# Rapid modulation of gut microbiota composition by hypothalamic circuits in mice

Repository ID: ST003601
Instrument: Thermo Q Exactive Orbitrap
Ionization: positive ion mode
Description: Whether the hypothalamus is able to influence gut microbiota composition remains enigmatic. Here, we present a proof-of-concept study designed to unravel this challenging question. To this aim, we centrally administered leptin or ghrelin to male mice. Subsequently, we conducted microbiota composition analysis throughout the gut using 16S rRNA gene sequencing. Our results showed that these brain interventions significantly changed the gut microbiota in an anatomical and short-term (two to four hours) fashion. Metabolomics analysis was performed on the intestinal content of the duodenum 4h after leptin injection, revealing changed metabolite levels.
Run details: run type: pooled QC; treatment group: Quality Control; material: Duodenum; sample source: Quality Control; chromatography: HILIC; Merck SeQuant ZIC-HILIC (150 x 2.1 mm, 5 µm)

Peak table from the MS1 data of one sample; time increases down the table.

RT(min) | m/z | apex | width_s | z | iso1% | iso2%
4.86 | 84.044 | 1.4e5 | 81 | - | - | -
4.86 | 520.273 | 1.2e5 | 16 | - | - | -
4.86 | 273.123 | 1.2e5 | 13 | - | - | -
4.86 | 503.246 | 1.1e5 | 16 | - | - | -
4.86 | 124.076 | 1.1e5 | 55 | - | - | -
4.86 | 136.112 | 8.4e4 | 59 | - | - | -
4.86 | 302.171 | 8.1e4 | 36 | - | - | -
4.86 | 143.081 | 8.1e4 | 23 | - | - | -
4.86 | 419.213 | 8.0e4 | 20 | - | - | -
4.86 | 106.052 | 7.4e4 | 105 | - | - | -
4.86 | 474.255 | 6.3e4 | 16 | - | - | -
4.86 | 559.308 | 5.7e4 | 13 | - | - | -
4.86 | 526.265 | 5.3e4 | 13 | - | - | -
4.86 | 372.285 | 4.9e4 | 23 | - | - | -
4.86 | 199.144 | 4.8e4 | 16 | - | - | -
4.86 | 691.509 | 4.6e4 | 26 | - | - | -
4.86 | 97.076 | 4.4e4 | 23 | - | - | -
4.86 | 501.308 | 4.4e4 | 13 | - | - | -
4.86 | 164.054 | 4.4e4 | 26 | - | - | -
4.86 | 415.218 | 4.2e4 | 36 | - | - | -
4.86 | 105.953 | 4.0e4 | 71 | - | - | -
4.86 | 128.082 | 3.9e4 | 62 | - | - | -
4.86 | 86.023 | 3.8e4 | 104 | - | - | -
4.86 | 217.118 | 3.7e4 | 16 | - | - | -
4.91 | 247.129 | 7.0e5 | 13 | 1 | 12 | -
4.91 | 220.100 | 5.7e5 | 20 | 1 | 11 | -
4.91 | 229.118 | 5.5e5 | 13 | - | - | -
4.91 | 168.065 | 4.3e5 | 29 | 1 | 10 | -
4.91 | 120.081 | 3.2e5 | 16 | - | - | -
4.91 | 361.171 | 2.2e5 | 42 | - | - | -
4.91 | 498.324 | 1.7e5 | 26 | 1 | 35 | -
4.91 | 371.228 | 1.5e5 | 16 | - | - | -
4.91 | 150.055 | 1.3e5 | 23 | - | - | -
4.91 | 156.138 | 1.2e5 | 42 | - | - | -
4.91 | 291.101 | 1.2e5 | 20 | - | - | -
4.91 | 131.016 | 1.2e5 | 72 | - | - | -
4.91 | 430.229 | 1.0e5 | 16 | - | - | -
4.91 | 409.244 | 9.9e4 | 16 | - | - | -
4.91 | 184.060 | 9.1e4 | 16 | - | - | -
4.91 | 543.313 | 8.8e4 | 20 | - | - | -
